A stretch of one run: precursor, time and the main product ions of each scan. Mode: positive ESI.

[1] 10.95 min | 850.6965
strong (>30%): 307.260
medium (5-30%): 175.131 308.270 323.254 324.262 351.285 413.383 539.395 848.605 850.695

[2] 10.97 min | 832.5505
strong (>30%): 764.564 765.566
medium (5-30%): 278.245 309.283 634.584 766.568 786.559 829.558 829.601 830.570

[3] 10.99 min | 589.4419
strong (>30%): 305.170
medium (5-30%): 217.130 277.140 306.178 319.182 333.199 337.105 338.105 587.429 587.538

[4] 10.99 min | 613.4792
strong (>30%): 329.207
medium (5-30%): 327.197 330.207 331.215 411.361 545.415 610.071 611.452 611.479 613.470

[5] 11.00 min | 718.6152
strong (>30%): 307.264 309.280
medium (5-30%): 133.090 173.131 239.150 308.267 323.260 715.542 715.584 716.512

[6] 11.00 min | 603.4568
strong (>30%): 319.187
medium (5-30%): 317.169 320.190 365.135 389.253 563.371 601.435 603.455
weak (<5%): 447.289 505.347

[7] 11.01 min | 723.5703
strong (>30%): 721.563 723.574
medium (5-30%): 201.121 201.168 262.256 293.166 411.356 469.291 471.302 721.635

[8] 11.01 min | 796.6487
strong (>30%): 227.198
medium (5-30%): 119.086 226.947 228.202 233.173 272.226 337.100 483.382 794.627 796.648

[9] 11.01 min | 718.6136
strong (>30%): 307.263
medium (5-30%): 117.088 239.144 308.271 309.275 323.250 351.288 715.505 715.560 716.566

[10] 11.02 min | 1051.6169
strong (>30%): 1051.616
medium (5-30%): 1048.238 1048.560 1048.715 1049.606
weak (<5%): 453.018 513.387 532.850 1049.203 1049.775

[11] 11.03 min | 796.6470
strong (>30%): 227.199
medium (5-30%): 117.089 186.121 228.198 228.224 337.099 796.650
weak (<5%): 113.134 260.227 737.510

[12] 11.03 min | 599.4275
strong (>30%): 317.174 319.185 411.361 443.349 599.426
medium (5-30%): 151.112 217.116 315.152 444.350 485.359

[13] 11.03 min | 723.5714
strong (>30%): 723.571
medium (5-30%): 203.181 226.950 279.160 297.271 308.258 343.216 546.525 642.411 721.558

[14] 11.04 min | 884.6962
strong (>30%): 227.198 884.704
medium (5-30%): 181.129 228.202 233.173 271.260 545.414 881.709 882.639 882.687

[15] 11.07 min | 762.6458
strong (>30%): 307.262 323.258
medium (5-30%): 135.115 216.919 308.265 309.263 387.274 759.530 759.583 760.568

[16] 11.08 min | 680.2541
strong (>30%): 337.105 365.135
medium (5-30%): 338.106 366.139 677.530
weak (<5%): 367.143 678.531

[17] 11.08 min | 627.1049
strong (>30%): 115.075 175.127 279.195 389.257 445.288 447.292 563.373 621.413 625.435 625.475

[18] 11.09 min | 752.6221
strong (>30%): 227.199
medium (5-30%): 228.203 283.263 748.516 749.522 749.600 750.606 752.612
weak (<5%): 271.226 395.359

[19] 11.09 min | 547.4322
strong (>30%): 235.130 547.438
medium (5-30%): 151.147 199.171 233.115 236.136 289.191 310.309 337.104 545.414

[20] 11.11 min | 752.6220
strong (>30%): 227.199
medium (5-30%): 228.204 752.618
weak (<5%): 749.511 749.575 749.612

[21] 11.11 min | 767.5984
strong (>30%): 765.575 767.600
medium (5-30%): 260.236 307.261 308.265 325.103 411.355 423.348 588.530 764.564

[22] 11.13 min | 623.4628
strong (>30%): 117.090 211.094 621.414 623.467
medium (5-30%): 115.075 233.174 389.257 447.296 505.330 563.377

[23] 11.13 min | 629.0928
strong (>30%): 175.131 233.175 307.260 331.208 389.255 447.290 505.334 563.373 621.421 629.097

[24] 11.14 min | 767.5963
strong (>30%): 765.576 767.593
medium (5-30%): 133.087 237.219 307.267 499.368 623.462 763.513 764.570 764.621

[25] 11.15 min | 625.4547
strong (>30%): 117.092 175.134 186.124 233.172 389.250 447.291 505.341 563.382 621.411 623.465

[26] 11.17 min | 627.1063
strong (>30%): 115.076 117.093 175.132 215.144 233.175 389.255 447.291 505.332 563.376 621.417

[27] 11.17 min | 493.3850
strong (>30%): 269.130 381.260 493.391
medium (5-30%): 147.017 270.140 290.792 375.181 382.261 383.245 435.223

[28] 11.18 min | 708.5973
strong (>30%): 227.200 365.134
medium (5-30%): 228.203 366.141 367.147 453.292 708.595
weak (<5%): 311.288 645.427 705.611

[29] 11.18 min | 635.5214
strong (>30%): 633.509 635.521
medium (5-30%): 121.053 151.111 195.100 212.047 319.187 325.195 391.247 633.449

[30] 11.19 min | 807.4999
strong (>30%): 337.103 493.384 494.387
medium (5-30%): 338.108
weak (<5%): 323.253 495.391

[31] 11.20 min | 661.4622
strong (>30%): 227.199 659.472 661.466
medium (5-30%): 225.076 311.293 377.193 403.242 549.342 601.446 658.506

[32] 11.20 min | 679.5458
strong (>30%): 337.103 365.135 679.547
medium (5-30%): 366.137 677.527
weak (<5%): 158.967 338.101 367.141

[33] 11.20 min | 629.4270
strong (>30%): 233.175 389.252 447.290 563.373 621.415 629.426
medium (5-30%): 117.091 307.264 438.285 505.331

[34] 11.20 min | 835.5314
strong (>30%): 365.135 493.384
medium (5-30%): 366.139 494.388
weak (<5%): 227.200 833.593

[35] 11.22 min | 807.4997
strong (>30%): 337.103 493.384 494.387
medium (5-30%): 338.108 381.260
weak (<5%): 495.392

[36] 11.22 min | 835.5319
strong (>30%): 365.134 493.384 494.390
medium (5-30%): 366.138 495.395
weak (<5%): 833.704

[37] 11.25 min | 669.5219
strong (>30%): 669.525
medium (5-30%): 228.202 311.290 323.258 325.202 365.133 385.197 385.223 387.247 667.492

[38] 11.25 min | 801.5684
strong (>30%): 117.089 157.121 175.132 233.172 365.134 389.259 505.324 737.512 795.540 799.597

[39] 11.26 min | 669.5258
strong (>30%): 669.526
medium (5-30%): 153.125 227.199 323.258 343.219 365.133 383.220 387.244 599.457 667.560

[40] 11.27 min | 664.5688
strong (>30%): 227.198
medium (5-30%): 228.202 325.194 365.133 383.216 593.433 661.474 662.461
weak (<5%): 225.076 664.569

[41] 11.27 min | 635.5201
strong (>30%): 633.505 635.523
medium (5-30%): 99.042 158.964 223.089 365.122 411.364 412.348 623.428 633.756

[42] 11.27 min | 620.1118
strong (>30%): 175.131 227.200 228.203 617.467
medium (5-30%): 117.091 233.177 307.193 380.746 407.293 505.337

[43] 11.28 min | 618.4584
strong (>30%): 227.199
medium (5-30%): 195.140 228.196 233.174 234.176 317.173 331.215 389.249 395.375 616.469

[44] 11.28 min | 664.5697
strong (>30%): 227.199
medium (5-30%): 228.204 325.199 365.136 599.462 661.476 662.469
weak (<5%): 225.075 311.296 661.534

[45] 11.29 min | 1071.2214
strong (>30%): 1067.736 1068.231 1068.740 1069.234 1071.226
medium (5-30%): 188.106 293.131 373.707 513.406 1062.205

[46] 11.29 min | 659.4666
strong (>30%): 225.074 311.294 657.502 659.467
medium (5-30%): 177.118 207.064 312.296 345.203 546.372 656.486

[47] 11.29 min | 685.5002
strong (>30%): 401.229 685.498
medium (5-30%): 283.271 338.106 403.243 527.451 618.477 683.417 683.467 683.531

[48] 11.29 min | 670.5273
strong (>30%): 323.257 670.528
medium (5-30%): 325.193 365.135 384.222 387.213 387.250 600.458 667.513 668.501

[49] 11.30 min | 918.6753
strong (>30%): 117.087 175.132 233.172 244.163 302.209 360.251 601.432 915.725 916.635 916.738

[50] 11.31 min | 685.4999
strong (>30%): 401.227 685.503
medium (5-30%): 218.911 226.174 283.262 402.234 403.250 509.420 649.634 683.540

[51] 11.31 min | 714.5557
strong (>30%): 323.255 714.557
medium (5-30%): 307.261 324.257 337.101 421.361 429.258 444.349 711.534 712.543

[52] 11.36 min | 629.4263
strong (>30%): 117.090 307.265 447.290 505.333 563.380 621.425 626.498 627.455 627.503 629.422

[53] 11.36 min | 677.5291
strong (>30%): 337.103 365.135
medium (5-30%): 338.108 366.137 675.522 677.528
weak (<5%): 307.265 391.240

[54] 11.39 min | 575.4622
strong (>30%): 227.198 337.108 575.464
medium (5-30%): 98.107 261.145 291.184 320.224 365.130 451.874 573.446

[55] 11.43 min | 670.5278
strong (>30%): 670.528
medium (5-30%): 111.081 323.258 365.135 383.215 385.237 387.230 389.229 599.458 667.482

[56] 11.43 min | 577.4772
strong (>30%): 227.200 575.462 577.481
medium (5-30%): 137.093 183.103 228.203 261.109 321.235 337.110 365.137

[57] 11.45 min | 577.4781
strong (>30%): 227.200 577.471
medium (5-30%): 125.061 165.090 183.103 228.205 321.237 337.101 575.418 575.465

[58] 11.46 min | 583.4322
strong (>30%): 299.161 581.475
medium (5-30%): 267.154 271.130 300.163 517.359 518.367 583.439
weak (<5%): 133.138 411.353

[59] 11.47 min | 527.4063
strong (>30%): 215.104 527.409
medium (5-30%): 111.104 134.104 177.110 191.029 226.103 243.137 337.105 469.360

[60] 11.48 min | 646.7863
strong (>30%): 337.105
medium (5-30%): 117.090 175.133 233.175 371.237 447.291 505.332 563.375 621.419 643.499

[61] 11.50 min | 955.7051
strong (>30%): 117.090 157.121 159.136 175.132 186.122 244.167 273.190 291.217 505.334 955.708

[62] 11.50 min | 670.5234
strong (>30%): 670.522
medium (5-30%): 323.261 365.135 387.243 389.232 558.370 599.466 667.487 667.536 668.494

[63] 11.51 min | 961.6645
strong (>30%): 157.122 233.172 244.161 853.583 958.181 958.689 959.189 959.675 959.710 961.654

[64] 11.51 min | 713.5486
strong (>30%): 711.534 713.553
medium (5-30%): 137.095 237.110 366.136 427.210 429.256 575.429 645.480 710.595

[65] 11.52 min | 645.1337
strong (>30%): 117.092 157.124 175.133 186.124 233.173 389.250 447.291 505.332 563.369 621.413

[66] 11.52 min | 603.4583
strong (>30%): 319.186 603.458
medium (5-30%): 261.112 303.189 320.193 365.135 601.436 601.476
weak (<5%): 133.105 191.108

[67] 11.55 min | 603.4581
strong (>30%): 319.186 603.454
medium (5-30%): 255.231 317.171 320.195 344.226 347.224 365.134 601.445 601.486

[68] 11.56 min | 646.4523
strong (>30%): 117.092 157.123 175.133 233.173 337.103 389.248 447.292 505.332 563.370 621.415

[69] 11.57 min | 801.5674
strong (>30%): 117.092 175.134 186.124 233.172 291.217 447.287 505.331 621.421 795.533 799.583

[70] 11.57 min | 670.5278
strong (>30%): 389.234 670.528
medium (5-30%): 361.200 365.136 385.235 386.242 387.253 605.467 648.109 667.525

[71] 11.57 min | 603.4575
strong (>30%): 319.186 320.191 365.133 603.456
medium (5-30%): 151.115 259.290 302.184 317.170 347.218 601.484

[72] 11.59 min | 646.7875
strong (>30%): 117.092 175.133 215.144 233.172 337.103 389.249 447.291 505.334 563.374 621.415

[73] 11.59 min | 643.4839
strong (>30%): 117.090 157.121 175.133 233.174 291.216 389.253 447.291 505.331 563.373 621.418

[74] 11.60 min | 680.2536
strong (>30%): 337.104 365.134
medium (5-30%): 338.111 366.138
weak (<5%): 367.147

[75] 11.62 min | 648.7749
strong (>30%): 337.104
medium (5-30%): 175.134 186.124 233.173 338.108 389.247 447.290 505.335 621.421 648.776

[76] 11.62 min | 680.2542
strong (>30%): 337.103 365.135
medium (5-30%): 338.107 366.137

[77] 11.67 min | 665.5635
strong (>30%): 227.198 665.567
medium (5-30%): 163.108 209.119 267.150 325.192 365.129 366.142 385.235 599.461

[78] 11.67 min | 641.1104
strong (>30%): 117.090 175.132 233.173 244.165 325.199 337.104 447.291 505.337 563.375 621.416

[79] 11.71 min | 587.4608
strong (>30%): 275.159 303.190
medium (5-30%): 125.095 261.139 275.207 276.173 571.426 584.511 585.502 587.462

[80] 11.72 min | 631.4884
strong (>30%): 317.170 629.474 631.490
medium (5-30%): 115.075 151.097 318.178 319.186 337.100 345.200 475.293

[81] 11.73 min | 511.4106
strong (>30%): 227.139 511.409
medium (5-30%): 108.088 115.054 144.998 187.151 228.142 240.269 338.104 509.293

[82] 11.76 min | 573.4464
strong (>30%): 227.199 573.450
medium (5-30%): 135.042 189.161 233.115 261.150 291.193 319.214 337.104 365.134

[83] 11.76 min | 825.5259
strong (>30%): 337.104 511.407
medium (5-30%): 133.089 226.948 227.138 255.230 411.359 512.409 823.551 823.632

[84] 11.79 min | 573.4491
strong (>30%): 227.200 233.114
medium (5-30%): 228.196 261.148 262.149 291.189 337.105 338.100 365.128 573.446

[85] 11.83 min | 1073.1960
strong (>30%): 1070.210 1070.719 1071.226 1073.193
medium (5-30%): 205.154 293.134 558.412 1068.738 1069.244 1069.747

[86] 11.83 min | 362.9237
strong (>30%): 105.032 163.074
medium (5-30%): 90.977 164.080 243.101
weak (<5%): 120.086 141.029 154.968 361.243

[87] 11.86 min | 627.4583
strong (>30%): 471.381 625.499
medium (5-30%): 216.922 258.963 317.172 319.183 343.199 343.230 472.383 513.386

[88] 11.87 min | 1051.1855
strong (>30%): 1048.202 1048.705 1049.210 1051.182
medium (5-30%): 388.868 557.427 1046.242 1046.731 1047.228 1047.763

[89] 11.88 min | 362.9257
strong (>30%): 105.034 163.075
medium (5-30%): 106.036 123.061 158.967 163.184 164.079 226.952 243.097 361.227

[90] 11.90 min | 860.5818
strong (>30%): 792.597 793.589
medium (5-30%): 117.094 389.246 409.263 467.305 543.441 794.603 857.689 858.695

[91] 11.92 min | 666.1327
strong (>30%): 115.078 117.091 175.129 186.121 233.176 291.217 325.193 363.247 380.248 447.287

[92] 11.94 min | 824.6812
strong (>30%): 255.231
medium (5-30%): 113.135 191.135 337.115 344.244 821.583 821.689 822.725 822.910 824.679

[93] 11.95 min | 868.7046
strong (>30%): 255.230
medium (5-30%): 157.117 216.920 241.214 256.232 379.174 698.542 865.682 866.714 868.710

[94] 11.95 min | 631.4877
strong (>30%): 319.187
medium (5-30%): 151.113 158.967 227.203 283.258 317.168 320.194 337.103 347.215 631.483

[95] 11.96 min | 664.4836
strong (>30%): 99.082 117.090 175.132 233.175 291.208 365.132 389.251 447.291 505.328 661.495

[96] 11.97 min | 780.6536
strong (>30%): 255.232
medium (5-30%): 191.176 227.142 251.318 256.230 274.187 279.085 337.107 777.554 778.634

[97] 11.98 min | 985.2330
strong (>30%): 117.090 175.133 186.124 273.189 349.252 447.283 465.340 737.509 983.731 985.233

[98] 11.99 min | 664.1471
strong (>30%): 115.075 117.090 157.123 175.132 233.175 291.217 365.136 389.250 447.293 505.333

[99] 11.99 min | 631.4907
strong (>30%): 283.260 319.187 631.486
medium (5-30%): 125.056 227.197 320.186 325.280 338.116 343.216 629.478

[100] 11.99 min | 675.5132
strong (>30%): 337.104 365.135
medium (5-30%): 675.519
weak (<5%): 673.500

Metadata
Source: Homo sapiens
Acquired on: maXis
Study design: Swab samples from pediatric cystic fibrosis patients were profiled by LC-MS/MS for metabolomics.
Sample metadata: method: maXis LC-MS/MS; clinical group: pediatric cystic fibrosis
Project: Pediatric CF samples
Accession: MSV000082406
